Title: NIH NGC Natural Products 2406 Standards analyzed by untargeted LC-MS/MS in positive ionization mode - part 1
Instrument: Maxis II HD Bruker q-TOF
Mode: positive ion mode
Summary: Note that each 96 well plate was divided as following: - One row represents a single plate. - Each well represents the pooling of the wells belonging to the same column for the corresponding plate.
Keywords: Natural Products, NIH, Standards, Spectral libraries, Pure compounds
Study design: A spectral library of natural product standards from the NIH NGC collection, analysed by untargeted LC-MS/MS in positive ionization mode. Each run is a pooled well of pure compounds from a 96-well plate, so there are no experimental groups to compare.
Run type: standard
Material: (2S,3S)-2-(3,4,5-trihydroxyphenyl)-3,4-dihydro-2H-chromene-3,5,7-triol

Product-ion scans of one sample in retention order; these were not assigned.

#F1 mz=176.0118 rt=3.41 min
76.9982 <94>
77.9847 <55>
79.0529 <60>
81.9921 <50>
86.0035 <557>
86.9805 <47>
86.9932 <136>
87.0678 <25>
87.9980 <44>
95.0095 <1000>
95.0585 <50>
95.1251 <38>
96.0059 <170>
96.9985 <47>
98.9983 <85>
102.9553 <47>
104.0143 <443>
107.9866 <44>
109.9862 <36>
116.0066 <260>
118.9936 <39>
120.9671 <65>
125.0137 <27>
146.0086 <166>

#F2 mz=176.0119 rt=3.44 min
77.0006 <34>
81.9944 <59>
84.9075 <55>
86.0050 <584>
86.9941 <56>
93.9674 <38>
95.0097 <1000>
95.9989 <42>
102.9529 <43>
103.0093 <56>
104.0147 <614>
104.0831 <20>
109.9863 <94>
113.0156 <75>
116.0068 <287>
125.0133 <191>
129.0078 <64>
137.0038 <67>
145.8822 <42>
146.0104 <112>
146.1707 <32>

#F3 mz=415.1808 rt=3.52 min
95.0484 <82>
151.0387 <253>
152.0452 <64>
169.0523 <29>
179.0353 <1000>
180.0386 <79>
195.0668 <209>
235.1389 <21>
247.0965 <30>

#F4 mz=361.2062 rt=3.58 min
91.0561 <505>
93.0700 <183>
105.0459 <171>
105.0689 <320>
107.0862 <1000>
117.0709 <176>
119.0594 <193>
119.0860 <747>
120.0941 <169>
131.0858 <225>
135.0820 <827>
137.0616 <312>
145.1034 <328>
147.0807 <673>
156.0942 <184>
157.1009 <170>
159.0818 <459>
161.0976 <333>
162.1022 <215>
163.0749 <744>
173.0994 <278>
175.1114 <277>
186.1076 <222>
189.0917 <531>
199.1146 <164>
201.1297 <293>
293.1576 <314>
311.1663 <638>

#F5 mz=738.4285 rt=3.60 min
107.0860 <179>
119.0851 <117>
123.0447 <102>
127.0399 <80>
133.1017 <52>
135.0803 <287>
137.0612 <73>
145.1011 <70>
147.0812 <311>
159.0804 <119>
159.1176 <70>
161.0977 <156>
163.0757 <256>
183.1181 <51>
189.0913 <226>
201.1294 <172>
202.1249 <63>
215.1074 <110>
217.1241 <107>
275.1476 <73>
293.1537 <124>
311.1658 <1000>
312.1697 <216>
329.1776 <623>
330.1812 <123>
343.1912 <152>
361.2037 <703>
362.2077 <133>

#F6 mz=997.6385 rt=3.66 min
86.0977 <36>
104.1083 <373>
125.0020 <113>
166.0608 <25>
184.0741 <1000>
185.0744 <42>
263.1370 <26>
337.2724 <52>
351.1920 <26>
489.7907 <23>
502.3354 <37>
520.3409 <949>
521.3477 <130>
522.3471 <25>
681.4240 <48>

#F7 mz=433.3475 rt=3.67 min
81.0683 <68>
86.0952 <354>
105.0351 <98>
112.0581 <75>
119.0847 <82>
120.0907 <70>
135.0470 <97>
149.1375 <108>
190.1637 <69>
191.1006 <90>
221.0995 <64>
241.1190 <66>
247.0845 <66>
285.2164 <48>
302.2546 <89>
330.2175 <37>
330.2469 <71>
337.6989 <89>
346.1115 <71>
353.1526 <72>
355.1766 <74>
367.1752 <69>
433.3415 <1000>

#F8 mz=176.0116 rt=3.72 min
76.9981 <131>
77.9876 <40>
86.0043 <323>
86.9924 <88>
89.0382 <24>
90.0005 <65>
95.0095 <1000>
95.9980 <58>
104.0162 <290>
107.0002 <92>
109.9889 <64>
116.0052 <299>
125.0104 <282>
146.0089 <200>
156.9855 <100>
161.9925 <47>

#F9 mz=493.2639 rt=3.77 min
81.0380 <133>
104.1090 <98>
111.0822 <87>
117.0737 <75>
119.0841 <93>
123.0521 <132>
124.9993 <123>
137.0599 <1000>
143.0109 <73>
148.0538 <92>
152.9983 <78>
163.0773 <209>
173.1335 <98>
184.0707 <387>
209.0201 <79>
214.1033 <104>
223.0027 <95>
233.1508 <85>
240.0784 <73>
243.0990 <108>
251.1113 <76>
324.0799 <94>
337.2698 <104>
369.2044 <146>
458.2204 <84>
481.1674 <102>
483.1641 <93>
493.2628 <310>

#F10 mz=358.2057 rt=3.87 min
79.0558 <38>
84.0810 <67>
86.0963 <117>
95.0885 <34>
96.8754 <46>
109.1015 <32>
121.1023 <30>
131.0508 <36>
135.0192 <61>
135.0434 <321>
135.1192 <50>
136.0446 <45>
140.1047 <68>
147.0437 <102>
151.0372 <40>
161.0252 <32>
163.0402 <39>
165.0526 <32>
174.0659 <31>
175.0386 <267>
176.0397 <116>
212.0851 <46>
243.0982 <34>
245.1183 <48>
255.1085 <37>
273.1058 <48>
281.1938 <232>
358.2014 <1000>

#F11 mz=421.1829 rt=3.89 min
86.0992 <27>
93.0655 <29>
95.0806 <32>
96.0812 <31>
97.1020 <39>
107.0469 <33>
121.1000 <65>
124.0875 <24>
125.0958 <25>
135.0454 <102>
139.1130 <1000>
140.1161 <24>
141.1230 <40>
142.9924 <29>
196.0533 <26>
196.9972 <51>
199.0143 <172>
201.0141 <24>
253.0488 <43>
255.1247 <28>
265.0602 <102>
283.0753 <25>
301.0769 <26>
342.2090 <93>
343.2082 <97>
344.2058 <36>
374.2767 <33>
385.1529 <40>

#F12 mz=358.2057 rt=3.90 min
81.0684 <176>
83.0874 <110>
91.0458 <95>
120.0935 <78>
121.0651 <80>
131.0854 <99>
135.0486 <258>
135.1159 <245>
137.0414 <80>
141.1079 <121>
147.1155 <102>
148.0477 <112>
161.1259 <143>
163.1549 <96>
173.0962 <130>
175.0354 <159>
177.0774 <98>
179.0518 <202>
191.1795 <55>
215.1061 <89>
231.2090 <211>
274.1157 <123>
281.1924 <1000>
317.1664 <223>

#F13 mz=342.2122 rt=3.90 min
84.0801 <473>
91.0552 <838>
95.0099 <245>
103.0518 <416>
105.0445 <549>
107.0452 <381>
115.0548 <391>
121.1025 <374>
129.0711 <460>
131.0483 <300>
131.0807 <259>
135.0463 <1000>
138.0916 <218>
140.1081 <223>
145.0608 <208>
150.1235 <211>
172.0609 <277>
175.0795 <172>
177.1682 <229>
183.0856 <270>
185.0644 <329>
188.0594 <179>
191.0659 <171>
220.1700 <214>
229.1216 <599>
249.1497 <293>
315.2110 <209>
325.1632 <221>

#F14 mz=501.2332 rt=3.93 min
93.0696 <147>
133.0636 <127>
135.0467 <398>
137.0592 <189>
143.0856 <777>
149.0611 <546>
171.0721 <160>
172.0903 <210>
175.0723 <178>
179.1086 <136>
186.0704 <154>
187.0721 <168>
188.0808 <293>
189.0934 <541>
201.0918 <1000>
203.1051 <142>
212.0824 <213>
239.0712 <194>
241.1244 <499>
253.1188 <132>
267.0648 <263>
313.1452 <353>
318.1316 <148>
327.1614 <805>
346.1339 <135>
417.1695 <263>
445.1699 <126>
501.2332 <280>

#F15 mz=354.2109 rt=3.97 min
91.0521 <30>
95.0505 <40>
98.0604 <73>
103.0551 <248>
104.0606 <39>
105.0450 <65>
117.0694 <79>
124.0763 <47>
126.0923 <50>
129.0714 <95>
131.0501 <286>
133.1013 <74>
135.0445 <1000>
137.0818 <44>
143.0500 <40>
157.0679 <64>
173.0602 <46>
183.0803 <32>
185.0961 <69>
187.0720 <42>
189.0868 <26>
215.1074 <36>
216.1097 <33>
232.1716 <49>
241.1193 <28>
255.1387 <40>
276.2307 <100>
354.2058 <442>

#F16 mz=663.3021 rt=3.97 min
131.0498 <61>
135.0442 <83>
151.0748 <87>
158.0709 <115>
165.0939 <69>
173.0959 <226>
175.0762 <257>
177.0911 <72>
189.0904 <285>
201.0910 <258>
203.1089 <57>
210.1057 <126>
213.1289 <65>
226.0977 <272>
241.1222 <1000>
242.1254 <109>
279.1024 <72>
297.1104 <176>
303.1391 <80>
311.1319 <104>
313.1446 <105>
319.2095 <183>
327.1594 <140>
344.2246 <100>
363.1600 <345>
429.1347 <135>
525.2270 <104>
663.2955 <305>

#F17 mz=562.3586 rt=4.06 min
87.0497 <229>
119.0879 <583>
121.0563 <335>
122.0944 <226>
123.0799 <292>
136.0886 <247>
137.0610 <187>
147.0823 <493>
157.0979 <227>
167.0918 <197>
190.1194 <192>
199.1142 <184>
202.0654 <317>
282.1557 <182>
293.1975 <652>
296.1695 <192>
307.0870 <208>
312.2362 <254>
315.1708 <207>
325.1805 <375>
346.1613 <209>
354.1419 <183>
360.1779 <206>
366.1549 <217>
446.2899 <203>
526.3228 <875>
544.3499 <401>
562.3589 <1000>

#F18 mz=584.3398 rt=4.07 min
93.0704 <326>
95.0720 <438>
119.0855 <351>
120.0321 <319>
147.0846 <681>
162.1084 <345>
175.1117 <423>
179.0686 <376>
186.0919 <332>
188.0721 <552>
193.1267 <1000>
194.0121 <334>
203.1396 <440>
231.1389 <345>
255.1416 <655>
291.2346 <522>
293.1976 <467>
305.1299 <554>
306.1931 <410>
343.2403 <431>
351.1748 <909>
361.1189 <328>
419.2321 <742>
444.2513 <626>
505.1208 <374>
540.3373 <370>
567.3220 <357>
568.3004 <482>

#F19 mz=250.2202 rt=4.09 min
72.0742 <37>
81.0342 <73>
84.0522 <33>
93.0702 <112>
95.0499 <40>
98.0605 <82>
109.0642 <58>
110.0950 <48>
121.1009 <21>
122.0989 <43>
124.0773 <37>
136.0758 <42>
149.0978 <32>
150.1247 <28>
152.1116 <45>
161.1354 <44>
179.1497 <73>
196.2143 <36>
222.1942 <32>
250.2177 <1000>

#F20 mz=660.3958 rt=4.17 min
81.0703 <216>
98.0597 <584>
119.0862 <452>
123.0777 <179>
131.0845 <149>
135.0767 <163>
145.0999 <214>
147.0813 <936>
150.0906 <146>
155.0860 <144>
159.0836 <199>
159.1186 <144>
161.0979 <747>
164.1112 <144>
165.0916 <182>
173.0956 <199>
215.1389 <198>
216.1435 <171>
262.1405 <175>
277.1589 <330>
295.1641 <178>
364.2310 <135>
392.2254 <212>
410.2314 <775>
411.2287 <302>
428.2446 <1000>
429.2492 <210>
624.3476 <256>

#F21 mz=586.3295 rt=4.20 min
77.0390 <91>
120.0187 <243>
134.0372 <75>
138.0297 <76>
162.0671 <188>
163.0776 <133>
170.1213 <129>
187.0731 <526>
188.0773 <683>
189.0885 <213>
190.7849 <112>
214.0921 <105>
221.1168 <118>
242.1353 <108>
255.1321 <1000>
256.1354 <242>
268.1520 <82>
279.0491 <136>
284.0987 <84>
296.2276 <102>
337.1469 <179>
352.0805 <89>
352.1685 <842>
353.1706 <457>
378.3719 <77>
519.2355 <98>
541.3380 <197>
542.3419 <138>

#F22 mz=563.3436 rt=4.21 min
90.9995 <127>
109.0626 <282>
117.0692 <175>
119.0872 <715>
131.0842 <158>
135.0784 <265>
145.1010 <165>
147.0794 <428>
148.0812 <140>
157.1027 <178>
159.0823 <485>
161.0959 <226>
173.0948 <134>
182.1117 <163>
201.1279 <125>
215.1444 <410>
224.1158 <141>
226.1318 <136>
235.1242 <202>
240.2795 <125>
279.1389 <157>
381.2473 <160>
421.2420 <134>
499.3197 <169>
509.2986 <220>
527.3127 <1000>
528.3181 <211>
545.3207 <302>

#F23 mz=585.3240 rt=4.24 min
115.0554 <31>
140.0601 <29>
146.0328 <28>
187.0793 <47>
188.0803 <57>
193.1284 <31>
194.1549 <28>
211.9522 <40>
215.1407 <45>
227.8966 <24>
228.7492 <21>
245.0822 <29>
255.1337 <118>
256.1378 <47>
293.1444 <53>
294.1608 <25>
309.1692 <37>
337.1344 <25>
352.1649 <66>
364.0350 <33>
365.1698 <23>
366.1643 <23>
381.0979 <25>
404.1838 <20>
448.0231 <20>
507.1803 <24>
557.2988 <27>
585.3162 <1000>

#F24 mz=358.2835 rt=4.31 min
79.0218 <1000>
81.0688 <113>
83.0272 <49>
83.0861 <66>
86.0611 <48>
91.0543 <202>
93.0682 <57>
95.0834 <107>
97.0701 <86>
105.0702 <90>
107.0859 <155>
109.1008 <49>
121.1006 <74>
122.0387 <86>
123.1168 <48>
125.0974 <52>
133.1040 <79>
135.1146 <73>
142.1228 <52>
163.1469 <62>
189.1601 <92>
198.9604 <71>
207.1800 <77>
238.1174 <48>
245.2343 <231>
263.2379 <435>
264.2419 <49>
280.2617 <134>

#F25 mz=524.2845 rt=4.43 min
89.0630 <22>
97.0654 <164>
97.1031 <74>
105.0703 <20>
121.1003 <106>
135.1192 <24>
139.1122 <402>
140.1174 <47>
143.0320 <21>
171.0170 <36>
191.1803 <30>
197.0022 <40>
199.0156 <1000>
200.0262 <22>
201.0132 <146>
239.0460 <32>
253.0612 <56>
265.0647 <107>
267.0781 <96>
293.0896 <29>
317.0944 <21>
387.1707 <66>
389.1461 <22>
405.1886 <258>
407.1735 <39>

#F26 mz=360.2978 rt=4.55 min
79.0219 <1000>
80.0195 <24>
81.0710 <42>
86.0616 <25>
93.0715 <24>
97.0647 <38>
97.1027 <52>
100.0781 <25>
107.0850 <28>
109.1007 <30>
111.0801 <45>
111.1174 <23>
114.0896 <49>
121.1013 <37>
128.1066 <50>
135.1177 <45>
142.1259 <44>
149.1398 <34>
153.1222 <22>
156.1381 <36>
163.1502 <29>
226.2147 <22>
247.2414 <71>
264.2766 <22>
265.2531 <114>
266.2598 <38>
282.2807 <560>
283.2880 <30>

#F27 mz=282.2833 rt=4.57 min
71.0852 <80>
79.0573 <140>
81.0694 <132>
83.0858 <358>
91.0583 <75>
93.0694 <103>
95.0536 <80>
95.0861 <77>
97.0657 <155>
100.0763 <280>
107.0615 <117>
111.0810 <249>
111.1150 <97>
114.0919 <222>
121.1029 <68>
128.1089 <123>
135.1156 <230>
139.1126 <129>
141.1180 <83>
149.1320 <111>
198.9941 <108>
209.1973 <142>
212.2101 <68>
223.2108 <133>
240.2676 <99>
247.2426 <272>
265.2553 <88>
282.2822 <1000>

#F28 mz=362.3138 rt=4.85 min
79.0222 <341>
284.2965 <1000>
285.2944 <120>

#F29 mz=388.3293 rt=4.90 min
72.0800 <32>
79.0223 <1000>
83.0909 <76>
93.0664 <48>
94.0762 <32>
95.0873 <87>
107.0867 <73>
111.1174 <29>
114.0898 <136>
121.1010 <40>
125.0979 <108>
135.0415 <35>
149.1351 <57>
153.1258 <47>
165.1616 <54>
167.1441 <30>
183.1826 <38>
212.2021 <84>
217.1624 <57>
219.2123 <25>
275.2759 <178>
293.2877 <205>
294.2768 <34>
309.8077 <50>
310.3111 <544>
311.3146 <90>

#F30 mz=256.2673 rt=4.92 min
126.9709 <99>
139.9214 <54>
156.9426 <37>
174.0321 <68>
224.2386 <77>
238.2545 <186>
256.2654 <1000>

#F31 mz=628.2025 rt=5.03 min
73.0468 <316>
91.0581 <182>
114.0726 <51>
167.0559 <145>
223.0641 <570>
225.0437 <551>
266.9890 <82>
281.0531 <129>
283.0410 <115>
284.0394 <89>
285.0089 <512>
286.0062 <71>
287.0099 <88>
297.0858 <67>
299.0614 <747>
300.0642 <140>
301.0656 <88>
303.0172 <50>
341.0190 <150>
344.2199 <62>
355.0703 <1000>
356.0751 <168>
359.0337 <119>
371.1027 <491>
372.0995 <97>
429.0919 <282>
430.0941 <56>
445.1220 <110>

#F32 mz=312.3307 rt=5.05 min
88.0746 <200>
164.0411 <82>
185.1327 <37>
276.1573 <33>
312.3280 <1000>

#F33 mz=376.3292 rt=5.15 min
79.0213 <1000>
80.0297 <48>
81.0189 <67>
117.0704 <35>
238.9139 <31>
298.3117 <970>
299.3174 <126>
316.3286 <22>

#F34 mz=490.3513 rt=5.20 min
134.1063 <21>
147.1171 <22>
173.0347 <91>
229.0976 <30>
249.0678 <608>
250.0714 <97>
305.1300 <702>
306.1306 <62>
361.1944 <1000>
362.1962 <194>
362.3637 <24>
363.1960 <35>
417.2576 <646>
418.2621 <100>
472.7654 <23>
473.3184 <707>
474.3272 <176>

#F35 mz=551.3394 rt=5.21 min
147.1162 <30>
173.0393 <58>
236.8839 <24>
249.0668 <624>
249.2533 <20>
250.0700 <118>
288.9612 <30>
297.0658 <27>
305.1293 <335>
306.1469 <64>
313.3469 <24>
359.9704 <29>
361.1414 <24>
361.1925 <1000>
362.1953 <190>
407.7133 <30>
417.2551 <725>
418.2588 <115>
445.4886 <33>
473.3167 <540>
474.3199 <94>
477.0957 <24>

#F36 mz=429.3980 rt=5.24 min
70.0717 <69>
81.0703 <66>
97.1031 <80>
107.0843 <62>
109.1012 <1000>
110.0663 <47>
110.1062 <112>
147.0878 <65>
270.2732 <46>
290.0836 <45>
328.3433 <47>
400.1314 <33>
401.1360 <72>
415.1370 <242>
417.1405 <53>

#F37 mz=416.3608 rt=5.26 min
70.0749 <30>
79.0223 <1000>
79.0547 <25>
81.0726 <22>
93.0716 <32>
95.0877 <82>
97.0650 <36>
97.1025 <76>
107.0700 <20>
111.0780 <22>
121.1006 <37>
135.1184 <39>
137.1335 <20>
163.1493 <32>
170.1561 <22>
177.1649 <26>
184.1672 <31>
303.3056 <74>
310.0933 <23>
321.3199 <119>
322.3213 <69>
338.3442 <417>
339.2893 <29>
339.3484 <52>

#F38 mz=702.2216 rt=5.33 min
73.0472 <285>
91.0575 <240>
149.0439 <147>
150.0480 <81>
167.0543 <107>
207.0274 <83>
223.0643 <462>
225.0428 <1000>
226.0442 <121>
227.0380 <102>
266.9979 <193>
281.0499 <245>
283.0299 <125>
285.0083 <656>
297.0850 <112>
299.0619 <960>
300.0646 <244>
301.0558 <99>
355.0695 <959>
356.0678 <172>
357.0687 <86>
359.0310 <398>
360.0235 <86>
371.1018 <869>
372.1005 <186>
429.0881 <323>
430.0905 <93>
445.1211 <187>

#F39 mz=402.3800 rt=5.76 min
95.0444 <35>
105.0711 <182>
106.0778 <73>
107.0849 <54>
117.0571 <21>
119.0902 <61>
132.0830 <299>
133.0893 <127>
136.0842 <23>
146.1006 <42>
150.0665 <29>
150.0931 <1000>
151.0969 <67>
154.9510 <25>
156.9406 <29>
290.8910 <24>
299.8774 <25>
300.8795 <33>
328.8171 <32>
374.3566 <25>

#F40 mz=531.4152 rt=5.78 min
71.0853 <56>
73.0237 <59>
77.0047 <205>
85.1013 <69>
89.0602 <65>
97.1018 <73>
105.0004 <1000>
123.0109 <204>
159.0107 <55>
167.1805 <59>
169.2023 <38>
170.1074 <55>
177.0223 <42>
195.0331 <39>
241.2121 <137>
272.7933 <42>
273.1870 <81>
287.0153 <72>
291.1956 <81>
345.2049 <228>
346.2146 <80>
366.8512 <69>
408.6751 <74>
451.7830 <44>
457.1349 <67>

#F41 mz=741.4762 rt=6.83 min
147.1145 <23>
251.0494 <39>
307.1176 <22>
327.0412 <25>
327.0777 <129>
383.1430 <268>
384.1446 <88>
439.1549 <23>
439.2051 <461>
440.2113 <127>
495.1881 <27>
495.2679 <919>
496.2703 <217>
497.2773 <23>
551.3322 <416>
552.3372 <172>
553.3323 <40>
607.3933 <573>
608.3961 <201>
663.4557 <1000>
664.4118 <34>
664.4606 <291>
665.4621 <39>
685.4370 <25>

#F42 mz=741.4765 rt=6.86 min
250.8618 <21>
251.0407 <58>
307.1103 <72>
327.0781 <200>
328.0802 <49>
363.1795 <35>
383.1410 <304>
384.0844 <21>
384.1468 <90>
439.0965 <29>
439.2079 <491>
440.2031 <90>
441.2066 <23>
495.2663 <929>
496.2006 <25>
496.2659 <206>
549.7966 <21>
551.3320 <480>
552.3304 <147>
607.3934 <691>
608.3910 <117>
609.3961 <25>
663.3417 <32>
663.3882 <47>
663.4550 <1000>
664.4572 <325>
685.4381 <22>

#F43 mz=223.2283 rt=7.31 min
79.0571 <116>
93.0677 <143>
104.0583 <75>
105.0448 <156>
105.0699 <144>
106.0723 <271>
107.0858 <74>
120.0960 <131>
121.0983 <190>
122.1069 <284>
124.1235 <47>
136.1207 <46>
149.1334 <211>
150.1399 <1000>
206.2019 <192>
223.2286 <151>

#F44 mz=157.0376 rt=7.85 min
76.9969 <24>
77.9883 <54>
79.0219 <1000>
80.0246 <62>
86.0035 <121>
86.9925 <60>
87.9973 <25>
95.0094 <171>
95.9984 <66>
104.0146 <101>
116.0048 <58>

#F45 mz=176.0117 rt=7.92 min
76.9988 <99>
77.9956 <26>
86.0046 <554>
86.9946 <106>
95.0095 <1000>
96.0027 <90>
97.0062 <31>
99.0107 <25>
104.0155 <193>
107.0008 <61>
107.9923 <47>
108.9944 <35>
109.9905 <43>
116.0062 <473>
117.0026 <27>
125.0110 <107>
146.0076 <120>

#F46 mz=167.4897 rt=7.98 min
71.9578 <76>
78.0373 <73>
83.9907 <119>
84.9624 <86>
87.0196 <164>
88.9735 <125>
91.9846 <215>
92.9848 <152>
93.0201 <110>
95.9942 <167>
100.0023 <1000>
100.9910 <116>
101.0061 <175>
101.9962 <614>
102.9978 <122>
104.9717 <106>
108.0140 <111>
108.9616 <154>
109.0089 <124>
117.0227 <105>
120.9805 <80>
126.9331 <71>
137.9244 <91>
138.0196 <127>
149.9121 <79>
151.9466 <128>
151.9968 <62>
153.9618 <43>

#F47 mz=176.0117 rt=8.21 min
74.9736 <51>
76.9969 <59>
78.9969 <27>
79.0213 <40>
86.0043 <472>
86.9931 <271>
87.9987 <87>
95.0099 <1000>
95.9870 <52>
96.1346 <30>
98.9545 <41>
100.9358 <38>
104.0126 <522>
107.0028 <60>
108.0111 <56>
108.9957 <79>
113.0195 <36>
116.0067 <231>
116.0546 <31>
118.9453 <47>
125.0127 <148>
146.0065 <40>
156.9810 <67>

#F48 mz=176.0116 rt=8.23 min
76.9997 <108>
77.9896 <95>
86.0034 <360>
86.9929 <75>
88.0018 <70>
89.9802 <31>
95.0101 <1000>
96.0082 <193>
104.0142 <323>
105.0115 <27>
107.9926 <36>
113.0177 <26>
116.0057 <300>
116.9997 <51>
118.9943 <38>
125.0136 <105>
129.0082 <30>
136.9594 <29>
136.9992 <79>
137.8562 <34>
146.0068 <127>
168.9587 <32>

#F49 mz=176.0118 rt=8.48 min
76.9988 <169>
77.9913 <47>
78.9960 <77>
79.0207 <43>
86.0045 <995>
86.9924 <153>
88.0028 <57>
95.0096 <1000>
95.9903 <47>
96.0083 <72>
102.9580 <57>
103.9182 <31>
104.0142 <504>
107.0008 <36>
107.9464 <72>
108.0705 <59>
116.0047 <323>
116.9923 <57>
137.0060 <86>
146.0047 <66>
147.0053 <56>
